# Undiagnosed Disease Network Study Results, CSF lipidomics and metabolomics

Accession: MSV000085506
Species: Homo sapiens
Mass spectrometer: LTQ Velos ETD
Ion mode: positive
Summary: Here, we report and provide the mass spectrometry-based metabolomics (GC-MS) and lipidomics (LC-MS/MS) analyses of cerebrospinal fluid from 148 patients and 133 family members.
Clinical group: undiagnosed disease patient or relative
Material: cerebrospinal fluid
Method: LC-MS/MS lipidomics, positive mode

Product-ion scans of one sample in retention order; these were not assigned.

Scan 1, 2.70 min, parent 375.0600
210.9707 39, 225.0862 181, 292.9331 1000

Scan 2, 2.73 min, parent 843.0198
432.9144 24, 514.9329 297, 596.8828 104, 678.0022 109, 678.9658 1000, 760.0807 61, 760.9232 406

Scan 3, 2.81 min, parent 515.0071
104.9920 345, 186.9951 1000, 268.9981 477

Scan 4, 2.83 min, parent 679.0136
104.9919 115, 128.9534 31, 186.9951 468, 268.9167 56, 268.9983 1000, 350.9175 97

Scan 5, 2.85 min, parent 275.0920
125.0571 1000, 128.9534 124, 143.0677 282, 173.0241 287, 275.0918 149

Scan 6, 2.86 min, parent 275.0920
124.9442 1000, 142.9505 107, 172.9349 113

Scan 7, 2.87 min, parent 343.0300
104.9022 159, 123.0492 238, 137.0730 419, 181.1886 275, 197.1000 727, 211.2092 284, 225.0313 178, 240.2799 172, 243.2226 306, 255.0669 1000,
261.1151 336, 268.1170 352, 269.2494 367, 277.3269 173, 283.1053 280, 300.6779 687, 311.1966 551, 325.2083 731

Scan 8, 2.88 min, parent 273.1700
133.0652 524, 138.9872 133, 140.9843 126, 146.9638 66, 174.9339 69, 188.9600 177, 197.0156 72, 198.1451 113, 205.0138 251, 209.2177 82,
213.0983 270, 215.0484 97, 227.2094 598, 230.2584 151, 237.1502 152, 241.1102 239, 255.2350 1000, 256.1866 65

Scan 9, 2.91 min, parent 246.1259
123.9723 125, 127.0370 108, 133.9715 161, 156.0197 153, 164.1462 102, 171.0708 127, 172.1457 323, 178.0214 85, 186.1891 241, 187.0333 166,
187.8074 123, 201.1689 114, 204.0873 85, 213.9876 103, 215.9804 122, 218.1955 277, 228.0250 1000, 228.9946 668

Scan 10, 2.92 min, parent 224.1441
136.1059 44, 137.1122 57, 163.0945 120, 163.1170 41, 164.1007 326, 164.1230 95, 165.1070 102, 205.1050 323, 206.1113 1000, 207.1175 333

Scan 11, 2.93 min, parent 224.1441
205.1762 402, 206.0997 1000, 207.0902 378

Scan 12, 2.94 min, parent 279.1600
129.0278 28, 148.9115 353, 205.0522 1000, 219.1411 44, 221.0087 38, 243.2341 27, 247.1313 31, 251.1864 66, 261.1055 171

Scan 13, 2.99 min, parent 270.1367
149.9358 32, 153.0770 29, 161.9484 29, 200.1047 39, 210.1851 1000, 227.2117 364, 236.1634 63, 247.2807 29, 252.1290 46, 253.1934 35,
270.1366 401

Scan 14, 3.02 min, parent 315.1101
85.0331 146, 153.0711 110, 187.1911 261, 195.1037 61, 215.9298 87, 217.0604 105, 233.1953 62, 251.2879 73, 254.1704 562, 255.1345 1000,
256.0901 375, 257.1442 63, 269.1495 194, 272.1655 135, 279.1231 175, 283.0540 516, 297.0900 471, 298.0715 112

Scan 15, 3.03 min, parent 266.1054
69.0918 1000, 87.0860 29, 117.0331 101, 129.0961 61, 145.0812 66, 162.9901 27, 176.1044 166, 180.9866 810, 185.1273 37, 202.0751 24,
206.0269 44, 207.1324 86, 208.1178 32, 234.1225 99, 238.1138 27, 247.1831 53, 248.1928 132, 249.0290 424

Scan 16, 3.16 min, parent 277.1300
122.9972 69, 157.0784 96, 165.2089 83, 171.2013 63, 172.1062 64, 175.0256 70, 199.1657 88, 203.0583 1000, 217.0213 126, 218.9671 390,
221.1938 63, 231.1528 160, 234.1932 154, 241.2783 132, 245.1043 161, 249.1384 204, 259.1449 455, 260.1606 108

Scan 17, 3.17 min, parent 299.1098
105.9953 98, 147.9779 112, 168.0322 216, 175.1500 53, 207.0845 59, 214.2335 90, 239.2802 191, 244.0887 62, 245.0107 56, 254.2081 179,
255.1722 90, 257.2478 103, 258.2153 70, 265.2376 108, 268.1206 320, 272.1207 120, 282.0903 848, 283.1779 1000

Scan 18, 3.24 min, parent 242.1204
116.0921 88, 133.0354 59, 134.9547 70, 142.1292 61, 151.1408 93, 180.1862 111, 182.1663 213, 189.1539 110, 196.1167 272, 199.1221 229,
200.0560 80, 206.0790 181, 207.1638 99, 210.1082 241, 214.1488 152, 224.1405 1000, 225.1526 553, 226.8151 63

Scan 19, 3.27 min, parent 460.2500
123.0726 77, 206.0162 20, 216.0728 1000, 217.0783 48, 242.0521 27, 246.0561 854, 247.1458 61, 255.1342 25, 298.2660 78, 328.1848 74,
330.1319 24, 360.1256 27, 400.3319 39, 404.2622 40, 424.2026 22, 425.1667 30, 428.1969 26, 443.3026 81

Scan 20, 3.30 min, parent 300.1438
102.0600 35, 109.0756 29, 139.0567 51, 210.0881 30, 211.2076 41, 214.9693 42, 223.1653 72, 240.1839 59, 241.1914 29, 254.2915 31,
256.2375 46, 257.1441 128, 265.1904 58, 268.2161 308, 282.2137 425, 283.1966 533, 284.1630 45, 300.1426 1000

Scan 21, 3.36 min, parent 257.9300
97.1048 231, 156.1585 179, 172.8385 172, 181.1838 130, 197.1778 223, 198.1900 211, 212.1919 156, 213.2014 224, 214.0780 747, 214.9721 134,
215.8508 214, 216.9776 218, 225.2016 473, 226.2118 193, 230.1196 250, 239.2769 599, 240.2349 1000, 241.0656 1000

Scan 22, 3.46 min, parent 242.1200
109.0513 55, 123.0845 44, 124.0797 49, 125.8922 45, 128.0100 176, 150.0401 58, 168.0812 136, 170.1475 59, 181.8557 96, 184.0121 62,
185.9881 424, 193.1217 85, 196.1382 99, 200.1644 122, 206.1239 52, 210.1621 62, 224.0510 972, 225.0753 1000

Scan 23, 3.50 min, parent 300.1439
86.0527 372, 123.0071 77, 134.0251 27, 164.8314 32, 168.0543 42, 192.2459 27, 211.2172 50, 214.0188 26, 230.2078 34, 237.1958 63,
240.1805 132, 254.1083 59, 255.2042 43, 268.1486 195, 282.2560 249, 283.1645 328, 291.6926 25, 300.1431 1000

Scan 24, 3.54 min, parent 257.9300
98.9805 121, 117.1119 92, 137.1655 188, 143.9914 97, 147.1199 110, 183.1425 186, 184.1472 121, 185.8531 83, 199.1012 139, 214.1915 612,
215.1839 500, 221.1255 94, 223.0818 94, 226.1214 216, 229.2518 307, 239.2213 449, 240.1444 888, 241.0230 1000

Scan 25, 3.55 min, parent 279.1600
149.0232 1000, 260.8629 50

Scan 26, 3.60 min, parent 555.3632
140.0310 30, 166.0052 49, 216.0927 232, 258.1525 23, 298.1306 885, 299.1841 57, 341.1463 229, 367.2629 26, 416.1525 30, 423.2365 1000,
424.2504 52, 456.8517 28, 495.0346 24, 537.3080 83, 538.2722 24, 547.0172 39

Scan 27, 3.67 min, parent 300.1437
86.1098 61, 96.9929 83, 99.0285 64, 192.1379 75, 199.1576 74, 221.1356 88, 225.1694 72, 227.1919 84, 237.2880 102, 238.2561 83,
240.0802 374, 241.1846 124, 242.0910 85, 253.1873 81, 258.1080 184, 268.3226 108, 282.3007 1000, 283.2675 942

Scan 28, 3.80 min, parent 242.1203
109.0426 78, 111.0432 90, 140.0965 128, 150.0437 78, 169.1064 129, 178.0413 109, 181.1436 88, 182.0425 521, 195.2333 83, 196.0438 318,
196.9372 120, 199.0655 134, 200.0455 331, 200.9695 179, 206.1173 148, 215.1624 114, 224.0681 1000, 225.1071 556

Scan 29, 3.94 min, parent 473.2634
251.7269 238, 255.1825 290, 281.1958 213, 282.9015 191, 311.2046 281, 353.0672 293, 371.0860 259, 413.4041 420, 414.7347 479, 415.3588 463,
417.1838 464, 427.3954 212, 431.6852 398, 437.1065 393, 441.2498 511, 454.2580 285, 455.1418 1000, 456.1219 317

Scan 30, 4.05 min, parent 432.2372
320.9516 34, 322.9643 43, 368.3836 27, 378.3233 83, 396.2679 1000, 413.4580 36, 414.2826 767, 415.1851 852
